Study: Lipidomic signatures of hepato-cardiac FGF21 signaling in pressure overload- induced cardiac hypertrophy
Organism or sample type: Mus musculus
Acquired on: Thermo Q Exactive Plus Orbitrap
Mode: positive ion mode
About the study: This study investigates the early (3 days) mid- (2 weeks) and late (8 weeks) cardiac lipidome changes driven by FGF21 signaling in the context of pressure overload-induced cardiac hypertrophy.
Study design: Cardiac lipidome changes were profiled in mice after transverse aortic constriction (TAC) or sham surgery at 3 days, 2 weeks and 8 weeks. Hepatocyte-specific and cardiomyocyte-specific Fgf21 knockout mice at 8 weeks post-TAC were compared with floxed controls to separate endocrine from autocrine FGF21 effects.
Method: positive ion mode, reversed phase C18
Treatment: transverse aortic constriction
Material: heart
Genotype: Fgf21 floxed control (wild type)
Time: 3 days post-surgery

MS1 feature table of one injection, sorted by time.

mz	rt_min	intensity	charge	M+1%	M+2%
239.2247	0.52	1.9e6	-	-	-
227.2061	0.52	1.2e6	-	-	-
195.1225	0.55	1.5e6	-	-	-
162.1289	0.55	1.3e6	-	-	-
302.1955	0.55	1.3e6	-	-	-
232.1538	0.55	1.1e6	-	-	-
442.3358	0.55	5.8e5	-	-	-
158.1538	0.55	5.6e5	-	-	-
416.2482	0.55	4.8e5	-	-	-
372.2223	0.55	4.6e5	-	-	-
328.1959	0.55	4.2e5	-	-	-
164.1068	0.55	4.1e5	-	-	-
258.1695	0.55	2.9e5	-	-	-
266.1382	0.55	1.8e5	-	-	-
244.1538	0.55	1.7e5	-	-	-
330.2268	0.58	6.4e5	-	-	-
153.1384	0.58	6.0e5	-	-	-
238.1433	0.58	5.5e5	-	-	-
222.1485	0.58	4.8e5	-	-	-
226.1586	0.58	4.4e5	-	-	-
151.0963	0.58	3.7e5	-	-	-
212.1641	0.58	3.6e5	-	-	-
166.0861	0.58	3.6e5	-	-	-
152.0704	0.58	3.5e5	-	-	-
344.2423	0.58	3.5e5	-	-	-
184.1694	0.58	3.4e5	-	-	-
152.1068	0.58	3.3e5	-	-	-
170.1173	0.58	3.0e5	-	-	-
286.2006	0.58	2.9e5	-	-	-
274.2006	0.58	2.6e5	-	-	-
180.1017	0.58	2.2e5	-	-	-
183.1014	0.58	2.1e5	-	-	-
370.2425	0.58	2.0e5	-	-	-
342.2269	0.58	1.9e5	-	-	-
246.1695	0.58	1.8e5	-	-	-
196.1330	0.58	1.7e5	-	-	-
274.1643	0.58	1.6e5	-	-	-
328.2113	0.58	1.4e5	-	-	-
288.1800	0.58	1.3e5	-	-	-
198.1486	0.58	1.3e5	-	-	-
304.2113	0.58	1.2e5	-	-	-
261.1091	0.58	1.2e5	-	-	-
192.1381	0.58	1.0e5	-	-	-
372.2375	0.58	1.0e5	-	-	-
314.2318	0.61	1.6e6	-	-	-
288.2162	0.61	1.5e6	-	-	-
376.2678	0.61	1.5e6	-	-	-
189.0969	0.61	1.5e6	1	14	16
284.0460	0.61	1.2e6	1	24	26
153.0326	0.61	1.2e6	-	-	-
171.0667	0.61	1.1e6	-	-	-
174.1598	0.61	7.6e5	-	-	-
188.0766	0.61	6.9e5	-	-	-
358.2580	0.61	6.3e5	-	-	-
265.0151	0.61	6.2e5	-	-	-
286.2370	0.61	6.0e5	-	-	-
567.3634	0.61	5.9e5	-	-	-
303.0768	0.61	4.4e5	-	-	-
241.9991	0.61	4.2e5	-	-	-
180.1380	0.61	4.2e5	-	-	-
226.1797	0.61	3.9e5	-	-	-
156.1493	0.61	3.6e5	-	-	-
223.9886	0.61	2.8e5	-	-	-
230.1233	0.61	2.2e5	-	-	-
182.1901	0.61	2.2e5	-	-	-
302.2318	0.61	2.1e5	-	-	-
155.0299	0.61	2.0e5	-	-	-
157.0582	0.61	2.0e5	-	-	-
211.1326	0.61	1.8e5	-	-	-
202.1287	0.61	1.8e5	-	-	-
159.0864	0.61	1.7e5	-	-	-
244.1903	0.61	1.7e5	-	-	-
328.2477	0.61	1.7e5	-	-	-
157.1333	0.61	1.7e5	-	-	-
356.2426	0.61	1.6e5	-	-	-
167.1065	0.61	1.6e5	-	-	-
338.2530	0.61	1.6e5	-	-	-
183.0977	0.61	1.5e5	-	-	-
360.2890	0.61	1.5e5	-	-	-
370.2582	0.61	1.4e5	-	-	-
308.2062	0.61	1.3e5	-	-	-
200.1129	0.61	1.3e5	-	-	-
300.1801	0.61	1.3e5	-	-	-
239.1278	0.61	1.2e5	-	-	-
318.2270	0.61	1.1e5	-	-	-
197.1170	0.61	8.3e4	-	-	-
540.0286	0.65	5.3e5	3	101	-
405.2729	0.65	2.5e5	-	-	-
405.5236	0.65	2.2e5	-	-	-
358.2219	0.65	1.8e5	-	-	-
195.1378	0.65	1.7e5	-	-	-
372.2738	0.65	1.4e5	-	-	-
166.1225	0.65	1.1e5	-	-	-
253.1793	0.65	1.1e5	-	-	-
423.9544	0.65	1.1e5	-	-	-
251.1638	0.65	9.5e4	-	-	-
235.1686	0.65	9.2e4	-	-	-
374.2894	0.65	9.2e4	-	-	-
346.2581	0.65	8.9e4	-	-	-
237.1482	0.65	8.1e4	-	-	-
375.0103	0.65	8.0e4	-	-	-
355.9794	0.65	7.8e4	-	-	-
228.1955	0.68	1.0e6	-	-	-
360.2739	0.68	6.5e5	-	-	-
384.2740	0.68	3.6e5	-	-	-
327.0076	0.68	2.3e5	-	-	-
329.0047	0.68	2.1e5	-	-	-
330.2633	0.68	2.0e5	-	-	-
237.1845	0.68	1.6e5	-	-	-
362.3046	0.68	1.2e5	-	-	-
255.1586	0.68	1.1e5	-	-	-
173.2011	0.68	7.8e4	-	-	-
719.4641	0.68	7.8e4	-	-	-
213.1903	0.68	7.1e4	-	-	-
386.2896	0.72	1.2e6	-	-	-
495.3424	0.72	7.8e5	-	-	-
314.1956	0.72	2.3e5	-	-	-
386.2533	0.72	1.9e5	-	-	-
328.2841	0.72	7.9e4	-	-	-
412.3051	0.75	1.4e6	-	-	-
209.1533	0.75	2.9e5	-	-	-
476.3185	0.75	2.2e5	-	-	-
356.2789	0.75	2.0e5	-	-	-
634.4212	0.75	1.9e5	3	123	-
476.0674	0.75	1.6e5	-	-	-
430.2786	0.75	1.0e5	-	-	-
424.9557	0.75	1.0e5	-	-	-
388.3051	0.78	1.8e6	-	-	-
348.3253	0.78	9.9e5	1	25	-
394.2945	0.78	5.6e5	-	-	-
288.2891	0.78	5.2e5	-	-	-
573.3671	0.78	2.6e5	-	-	-
474.2862	0.78	2.5e5	-	-	-
316.2840	0.78	2.1e5	-	-	-
270.3149	0.78	2.0e5	-	-	-
859.5471	0.78	1.6e5	-	-	-
269.2105	0.78	9.8e4	-	-	-
244.2630	0.81	3.7e5	-	-	-
214.2526	0.81	3.6e5	-	-	-
400.2686	0.81	2.6e5	-	-	-
438.3209	0.81	1.6e5	-	-	-
297.2419	0.81	1.4e5	-	-	-
372.7709	0.81	1.3e5	-	-	-
295.2263	0.81	1.3e5	-	-	-
360.3103	0.81	1.0e5	-	-	-
501.4077	0.81	9.1e4	-	-	-
487.3919	0.81	7.7e4	-	-	-
350.7582	0.81	7.3e4	-	-	-
201.1958	0.81	7.0e4	-	-	-
358.2946	0.84	4.3e5	-	-	-
454.3884	0.84	2.8e5	-	-	-
420.3102	0.84	1.9e5	-	-	-
394.3310	0.84	8.1e4	-	-	-
408.3465	0.85	1.3e6	-	-	-
163.0751	0.85	9.3e5	-	-	-
321.2417	0.85	8.7e5	-	-	-
230.2474	0.85	6.5e5	-	-	-
388.2114	0.85	6.2e5	-	-	-
319.2262	0.85	3.9e5	-	-	-
563.3638	0.85	3.4e5	-	-	-
402.2266	0.85	3.1e5	-	-	-
382.2945	0.85	2.9e5	-	-	-
343.1533	0.85	2.5e5	-	-	-
366.2998	0.85	2.3e5	-	-	-
424.3414	0.85	1.8e5	-	-	-
256.2629	0.85	1.7e5	-	-	-
406.3308	0.85	1.5e5	-	-	-
198.1850	0.85	1.3e5	-	-	-
272.2578	0.85	1.2e5	-	-	-
380.3151	0.85	1.1e5	-	-	-
436.3415	0.85	6.8e4	-	-	-
578.0388	0.89	1.3e6	3	107	-
446.3258	0.89	1.1e6	-	-	-
866.5549	0.89	8.5e5	2	94	-
468.3889	0.89	3.8e5	-	-	-
434.0315	0.89	3.5e5	-	-	-
512.4154	0.89	3.4e5	-	-	-
433.7808	0.89	3.3e5	2	77	-
556.4419	0.89	3.0e5	-	-	-
704.5151	0.89	2.0e5	-	-	-
291.2313	0.89	2.0e5	-	-	-
748.5411	0.89	1.9e5	-	-	-
402.3205	0.89	8.3e4	-	-	-
318.3148	0.89	8.3e4	-	-	-
422.3256	0.92	1.8e6	1	25	-
280.2629	0.92	4.0e5	-	-	-
296.2578	0.92	3.9e5	-	-	-
572.4356	0.92	3.5e5	-	-	-
436.3051	0.92	3.4e5	-	-	-
616.4627	0.92	3.0e5	-	-	-
327.2525	0.92	2.8e5	-	-	-
384.3100	0.92	2.5e5	-	-	-
404.3361	0.92	2.3e5	-	-	-
660.4888	0.92	2.1e5	-	-	-
269.2469	0.92	1.5e5	-	-	-
420.2950	0.92	8.9e4	-	-	-
510.2821	0.95	1.2e6	1	24	-
374.3407	0.95	1.0e6	-	-	-
205.0856	0.95	7.6e5	-	-	-
468.3077	0.95	7.2e5	-	-	-
399.2496	0.95	6.1e5	1	17	-
484.3836	0.95	4.8e5	-	-	-
486.3546	0.95	4.8e5	-	-	-
300.3254	0.95	4.6e5	-	-	-
528.4098	0.95	4.4e5	-	-	-
390.3207	0.95	3.8e5	-	-	-
298.2733	0.95	3.3e5	-	-	-
376.3563	0.95	3.1e5	-	-	-
500.3702	0.95	2.3e5	-	-	-
385.2726	0.95	1.8e5	-	-	-
289.2155	0.95	9.1e4	-	-	-
418.3517	0.99	1.9e6	1	22	-
355.2833	0.99	1.7e6	1	22	-
425.7737	0.99	1.1e6	2	47	-
432.3672	0.99	8.5e5	1	29	-
395.2762	0.99	7.5e5	1	27	-
440.3572	0.99	6.8e5	-	-	-
396.3315	0.99	5.8e5	-	-	-
417.3315	0.99	5.6e5	-	-	-
373.2940	0.99	4.7e5	1	21	-
444.3310	0.99	4.6e5	-	-	-
357.2989	0.99	3.0e5	-	-	-
431.3470	0.99	2.8e5	-	-	-
474.4145	0.99	2.7e5	-	-	-
184.0730	0.99	2.5e5	-	-	-
400.3045	0.99	2.3e5	-	-	-
200.2005	0.99	1.9e5	-	-	-
460.3986	0.99	1.8e5	-	-	-
184.0708	0.99	1.7e5	-	-	-
446.3830	0.99	1.5e5	-	-	-
428.3358	0.99	1.2e5	-	-	-
346.3460	0.99	7.0e4	-	-	-
722.5038	1.02	1.9e6	1	39	-
570.3546	1.02	1.2e6	-	-	-
502.2918	1.02	1.1e6	-	-	-
766.5301	1.02	9.7e5	-	-	-
352.3046	1.02	4.1e5	-	-	-
242.2836	1.02	2.8e5	-	-	-
335.2777	1.02	2.8e5	-	-	-
380.3361	1.02	2.1e5	-	-	-
542.4257	1.02	1.4e5	-	-	-
498.3993	1.02	1.3e5	-	-	-
482.4195	1.02	1.2e5	-	-	-
422.3832	1.02	7.9e4	-	-	-
542.3210	1.06	8.6e5	1	24	-
781.9807	1.06	6.6e5	2	107	-
588.3136	1.06	2.9e5	1	37	-
462.3050	1.06	1.9e5	-	-	-
339.2881	1.06	1.6e5	-	-	-
195.1224	1.06	1.6e5	-	-	-
604.2914	1.06	1.2e5	-	-	-
490.3361	1.06	1.0e5	-	-	-
604.3603	1.06	8.1e4	-	-	-
234.0969	1.06	7.7e4	-	-	-
474.3568	1.07	1.3e6	1	27	-
482.3232	1.07	1.1e6	1	28	-
478.2919	1.07	9.0e5	1	23	-
386.3256	1.07	8.2e5	1	23	-
672.4312	1.07	4.3e5	3	114	-
504.8259	1.07	2.7e5	-	-	-
504.5749	1.07	2.6e5	2	83	-
611.3771	1.07	2.4e5	-	-	-
1008.1430	1.07	2.2e5	2	107	-
917.0636	1.07	1.5e5	-	-	-
372.3462	1.07	1.5e5	-	-	-
165.1466	1.07	7.4e4	-	-	-
303.2311	1.10	1.2e6	1	22	-
390.3358	1.10	5.9e5	-	-	-
280.2628	1.10	4.2e5	-	-	-
343.3309	1.10	4.0e5	-	-	-
298.2733	1.10	3.7e5	-	-	-
258.2786	1.10	3.5e5	-	-	-
404.3515	1.10	2.8e5	-	-	-
780.5095	1.10	2.6e5	-	-	-
385.3779	1.10	2.3e5	-	-	-
357.3467	1.10	2.2e5	-	-	-
348.2890	1.10	1.4e5	-	-	-
328.3206	1.10	1.1e5	-	-	-
384.3463	1.10	1.1e5	-	-	-
284.2940	1.10	1.1e5	-	-	-
394.3158	1.10	7.9e4	-	-	-
530.4046	1.13	5.2e5	-	-	-
736.4836	1.13	4.4e5	-	-	-
468.3887	1.13	3.8e5	-	-	-
468.3678	1.13	3.7e5	-	-	-
287.2362	1.13	1.5e5	-	-	-
737.5665	1.13	9.1e4	-	-	-
344.3152	1.13	7.6e4	-	-	-
430.3517	1.13	7.3e4	-	-	-
305.2468	1.14	9.8e5	1	22	-
692.4577	1.14	8.5e5	-	-	-
486.3787	1.14	7.7e5	-	-	-
392.3516	1.14	4.9e5	-	-	-
326.3776	1.14	4.7e5	-	-	-
508.3392	1.14	3.0e5	-	-	-
350.3047	1.14	2.7e5	-	-	-
500.3938	1.14	2.5e5	-	-	-
470.3835	1.14	2.5e5	-	-	-
406.3674	1.14	2.3e5	-	-	-
496.4197	1.14	1.6e5	-	-	-
364.3200	1.14	1.4e5	-	-	-
584.4726	1.14	1.1e5	-	-	-
676.4625	1.14	9.9e4	-	-	-
300.2891	1.18	1.8e6	-	-	-
648.4315	1.18	1.3e6	1	32	-
450.3572	1.18	1.3e6	1	30	-
282.2786	1.18	9.1e5	-	-	-
574.3943	1.18	4.0e5	-	-	-
397.2944	1.18	3.9e5	-	-	-
484.3989	1.18	3.8e5	-	-	-
456.3680	1.18	3.1e5	-	-	-
384.3940	1.18	1.9e5	-	-	-
732.5461	1.18	1.5e5	-	-	-
636.3865	1.18	1.4e5	-	-	-
370.2945	1.21	1.6e6	-	-	-
604.4053	1.21	1.6e6	-	-	-
567.3635	1.21	9.2e5	-	-	-
530.3679	1.21	5.3e5	-	-	-
412.3415	1.21	4.9e5	1	24	-
273.2280	1.21	3.2e5	-	-	-
644.4939	1.21	2.4e5	-	-	-
195.1226	1.21	1.8e5	-	-	-
688.5200	1.21	1.4e5	1	49	-
227.1273	1.21	1.4e5	-	-	-
500.3708	1.21	1.3e5	-	-	-
293.2468	1.21	1.0e5	-	-	-
284.3304	1.22	5.7e5	-	-	-
486.3431	1.22	3.2e5	-	-	-
560.4151	1.22	1.7e5	-	-	-
330.3361	1.22	8.4e4	-	-	-
514.3743	1.22	8.3e4	-	-	-
384.3101	1.22	7.0e4	-	-	-
272.2577	1.22	6.8e4	-	-	-
586.4088	1.25	1.7e6	1	32	-
554.3914	1.25	1.5e6	-	-	-
572.3931	1.25	1.4e6	-	-	-
560.3783	1.25	1.2e6	1	26	-
543.3417	1.25	1.1e6	-	-	-
580.3595	1.25	9.1e5	1	31	-
184.0730	1.25	6.2e5	-	-	-
529.3257	1.25	6.1e5	1	29	-
478.3285	1.25	5.8e5	-	-	-
558.3775	1.25	5.4e5	-	-	-
564.3131	1.25	4.7e5	1	29	-
600.4668	1.25	2.8e5	1	24	-
442.3151	1.25	2.8e5	1	32	-
556.4412	1.25	2.6e5	1	38	-
516.3317	1.25	2.0e5	-	-	-
184.0710	1.25	2.0e5	-	-	-
516.3884	1.25	1.5e5	-	-	-
746.5614	1.25	1.2e5	-	-	-
311.2934	1.25	9.5e4	-	-	-
170.0963	1.25	8.1e4	-	-	-
255.1583	1.25	6.8e4	-	-	-
516.3518	1.29	9.9e5	-	-	-
534.2939	1.29	9.6e5	1	23	-
302.3044	1.29	6.9e5	-	-	-
512.4147	1.29	3.8e5	1	27	-
696.4433	1.29	3.7e5	-	-	-
580.2907	1.29	3.4e5	-	-	-
599.2609	1.29	2.8e5	-	-	-
702.5350	1.29	1.7e5	-	-	-
598.2642	1.29	1.6e5	-	-	-
544.3837	1.29	1.4e5	-	-	-
652.4174	1.32	4.8e5	1	37	29
616.0488	1.32	2.9e5	-	-	-
476.3726	1.32	2.9e5	-	-	-
658.5092	1.32	2.6e5	1	31	-
500.3563	1.32	1.4e5	-	-	-
560.3100	1.32	1.4e5	-	-	-
355.2881	1.32	1.2e5	-	-	-
580.4078	1.32	1.2e5	-	-	-
632.3912	1.32	1.1e5	-	-	-
472.3625	1.32	8.2e4	-	-	-
444.3671	1.33	1.5e6	1	26	-
544.3362	1.33	1.2e6	1	29	-
468.3883	1.33	5.0e5	1	19	-
472.3259	1.33	4.0e5	-	-	-
402.3565	1.33	2.5e5	-	-	-
398.2893	1.33	2.2e5	-	-	-
575.6198	1.33	2.0e5	-	-	-
549.3733	1.33	1.8e5	-	-	-
372.3464	1.33	1.4e5	-	-	-
575.3694	1.33	1.3e5	2	98	-
167.0127	1.33	1.3e5	-	-	-
622.3706	1.33	1.2e5	-	-	-
706.1039	1.33	1.1e5	-	-	-
606.3066	1.33	1.0e5	-	-	-
590.3288	1.33	9.4e4	-	-	-
186.0437	1.33	7.0e4	-	-	-
342.3358	1.36	1.6e6	1	20	-
614.4827	1.36	2.9e5	1	42	-
766.8240	1.36	1.5e5	3	94	-
446.3830	1.36	1.0e5	-	-	-
608.3916	1.37	8.4e5	1	29	24
540.3652	1.37	6.9e5	1	29	-
570.4568	1.37	3.3e5	1	29	-
424.3636	1.37	3.1e5	1	24	-
270.3148	1.37	2.9e5	-	-	-
336.3251	1.37	1.8e5	-	-	-
